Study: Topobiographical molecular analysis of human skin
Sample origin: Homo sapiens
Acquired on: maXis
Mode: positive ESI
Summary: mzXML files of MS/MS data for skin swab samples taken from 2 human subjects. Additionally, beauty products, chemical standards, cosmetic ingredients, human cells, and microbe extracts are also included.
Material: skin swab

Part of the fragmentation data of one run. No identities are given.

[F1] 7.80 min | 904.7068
MZ	118.0891	159.1402	173.1527	188.1225	231.1982	233.1667	289.2389	328.2258	415.1295	421.2279	817.5526	887.6760	888.6575	904.6981
Int.	7	6	25	8	14	8	8	7	7	7	8	16	6	100

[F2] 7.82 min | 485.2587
MZ	141.1056	142.9400	195.1168	272.1568	279.2376	339.2085	409.3452	436.3695	441.2877	457.0250	465.3709	482.3686	483.3688	485.2522
Int.	7	6	5	5	7	6	6	6	5	5	6	10	15	100

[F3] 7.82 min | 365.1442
MZ	164.0779	237.2128	327.2146	339.2158	357.2357
Int.	51	57	54	62	100

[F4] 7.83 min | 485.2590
MZ	141.1115	195.1254	196.1247	283.9482	294.8006	353.1682	369.7837	406.3874	424.1873	441.3130	443.3535	481.8472	482.3668	483.3642
Int.	45	66	43	45	47	45	49	57	51	43	43	51	49	100

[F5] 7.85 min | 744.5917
MZ	102.0654	173.1556	185.1322	204.1515	214.1625	231.1929	265.1654	283.0577	330.2351	647.4755	727.5583	728.5590	729.5685	744.5835
Int.	6	8	6	6	6	11	8	6	6	6	29	10	5	100

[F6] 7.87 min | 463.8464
MZ	115.1112	116.1185	173.1538	214.1560	231.1963	243.1777	272.1957	301.2190	330.2317	383.3133	452.8498	455.3294	455.8254	463.8429
Int.	20	13	42	24	16	38	13	13	14	36	39	100	45	38

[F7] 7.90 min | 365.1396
MZ	115.0561	145.0089	159.9781	203.0705	237.1146	243.1003	244.0977	251.0534	321.1433	346.2602	349.2039	365.1368
Int.	6	5	6	6	5	10	5	5	5	5	5	100

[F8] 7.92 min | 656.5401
MZ	117.0865	177.1136	186.1344	221.1361	279.1046	309.1895	386.8046	541.4117	551.4360	595.4958	639.5062	640.5079	641.4943	642.5484
Int.	9	13	10	11	11	12	10	10	10	12	100	27	13	11

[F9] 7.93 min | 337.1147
MZ	149.1293	155.0149	207.2080	214.1741	235.1381	305.2205	335.1851
Int.	92	68	92	84	100	76	96

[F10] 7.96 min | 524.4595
MZ	133.0843	175.1348	177.1145	179.1223	205.1412	265.1678	283.1744	311.2958	313.3075	358.3374	444.3183	507.4279	508.4301	509.4303
Int.	14	18	15	7	6	11	19	12	13	11	8	100	43	11

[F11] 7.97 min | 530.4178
MZ	157.1194	175.1364	233.1789	253.2475	291.2094	392.7432	397.2556	406.2936	409.3249	415.2550	450.4086	455.3262	493.3799	525.8749
Int.	39	39	38	39	39	43	50	39	39	41	100	43	45	38

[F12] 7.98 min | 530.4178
MZ	118.0567	151.0975	157.1236	175.1321	227.1285	231.1522	247.8881	321.2003	387.2542	405.3603	450.4179	510.4316	528.4949	530.4105
Int.	10	12	10	11	10	10	14	10	9	10	18	10	22	100

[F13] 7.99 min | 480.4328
MZ	133.0853	157.0370	163.0734	177.1154	195.1263	239.1478	269.2875	357.3344	435.3790	463.3965	464.3998	465.4024	478.2924	480.4262
Int.	19	7	8	13	8	45	8	11	15	100	70	8	9	25

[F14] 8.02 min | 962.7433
MZ	115.1108	117.0896	173.1509	213.1047	269.2551	289.2379	290.2406	311.2929	366.2975	368.4199	463.3708	623.3351	839.5385	962.7321
Int.	6	4	7	4	4	6	4	23	4	4	4	5	4	100

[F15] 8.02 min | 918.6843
MZ	247.9336	256.9621	311.2925	312.2983	319.9289	321.9336	433.9445	545.9340	565.9696	675.9732	677.9783	789.9906	790.9838	918.6718
Int.	17	15	100	37	17	22	24	15	31	16	63	64	14	92

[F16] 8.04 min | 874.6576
MZ	176.1414	207.2064	227.1975	250.9023	255.2352	269.2846	311.2948	312.2964	313.3003	365.7461	461.9128	779.5538	857.6147	874.6461
Int.	5	4	5	4	4	4	100	21	4	4	5	6	6	71

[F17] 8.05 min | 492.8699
MZ	173.1540	214.1529	231.1973	243.1771	289.2346	481.8718	482.3730	482.8752	484.3504	484.8512	485.3506	490.3838	490.8855	492.8636
Int.	56	20	38	17	14	61	57	38	100	24	20	30	17	88

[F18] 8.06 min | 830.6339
MZ	125.0971	239.1548	311.2949	312.2967	312.3422	313.2983	337.1060	353.3212	423.1886	434.1376	729.5732	730.5616	813.5911	814.5878
Int.	6	6	100	22	11	8	6	7	6	7	6	8	11	10

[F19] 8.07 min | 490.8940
MZ	115.1121	117.0898	173.1538	231.1963	233.1752	243.1759	269.7173	272.1973	301.2153	481.8720	482.3745	482.8781	484.3487	484.8520
Int.	26	14	58	15	28	32	22	15	30	100	66	22	99	41

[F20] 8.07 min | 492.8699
MZ	115.1121	117.0909	173.1538	214.1554	231.1959	301.2207	481.8717	482.3710	482.8760	484.3499	484.8508	490.3827	490.8861	492.8630
Int.	22	20	44	20	21	16	35	36	19	58	48	19	19	100

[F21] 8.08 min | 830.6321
MZ	189.1654	201.8624	220.1240	258.0632	311.2948	312.2964	313.3014	371.9196	551.3051	744.3066	746.0433	810.5687	813.5930	814.5944
Int.	8	7	7	8	100	11	10	9	8	8	8	8	14	12

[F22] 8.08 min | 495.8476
MZ	115.1119	117.0886	173.1552	243.1755	272.1951	301.2168	427.3013	484.3495	484.8534	485.3462	492.8613	493.3663	493.8650	495.8429
Int.	28	21	30	42	29	21	20	59	50	20	68	73	36	100

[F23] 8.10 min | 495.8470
MZ	115.1104	173.1537	214.1538	239.1510	243.1798	244.1801	272.1945	484.3506	484.8495	485.3592	485.8512	492.8618	493.3619	493.8699
Int.	15	62	34	15	33	14	38	80	52	29	28	71	100	39

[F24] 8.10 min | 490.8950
MZ	115.1115	173.1527	174.1572	214.1568	231.1951	270.2103	272.1979	298.7429	301.2165	481.8726	482.3727	484.3462	484.8467	485.3501
Int.	60	63	17	21	29	19	17	18	17	100	87	75	91	26

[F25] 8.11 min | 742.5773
MZ	173.1146	174.1862	244.1801	261.7074	309.2032	311.2943	312.2998	422.3504	431.3499	433.3300	465.3071	647.4637	722.6780	725.5327
Int.	10	10	10	10	10	100	28	10	8	8	8	14	8	19

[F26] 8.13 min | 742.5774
MZ	115.1157	117.0930	173.1526	269.7315	292.2253	311.2950	312.2994	418.2623	443.3895	505.6522	509.4504	523.4857	725.5363	742.5675
Int.	16	17	22	10	9	77	19	9	9	9	9	9	18	100

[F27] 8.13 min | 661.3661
MZ	109.1021	111.0042	178.9838	184.8902	205.1354	243.1622	283.1110	341.1588	507.3907	521.3207	524.3939	541.4081	542.4099	628.4896
Int.	66	54	60	74	54	69	60	57	57	60	54	100	57	60

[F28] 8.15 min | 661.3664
MZ	117.0887	133.0857	194.1554	195.0762	227.1254	265.0995	305.2410	309.1193	541.4084	542.4070	557.4053	581.3932	659.4617	661.3568
Int.	6	5	5	6	5	8	5	5	24	14	10	6	7	100

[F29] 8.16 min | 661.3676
MZ	229.1563	230.2280	265.0971	265.1666	277.1447	361.2804	405.3099	457.7854	541.4061	542.4115	582.4827	617.4534	654.4302	659.4747
Int.	33	31	36	29	30	38	38	33	100	74	30	33	33	56

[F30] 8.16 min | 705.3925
MZ	144.1029	195.0631	227.1313	239.1024	262.1450	283.1009	295.6953	351.7420	365.1352	585.4349	586.4377	603.4398	626.5271	705.3824
Int.	8	7	6	8	7	7	8	7	13	33	13	7	7	100
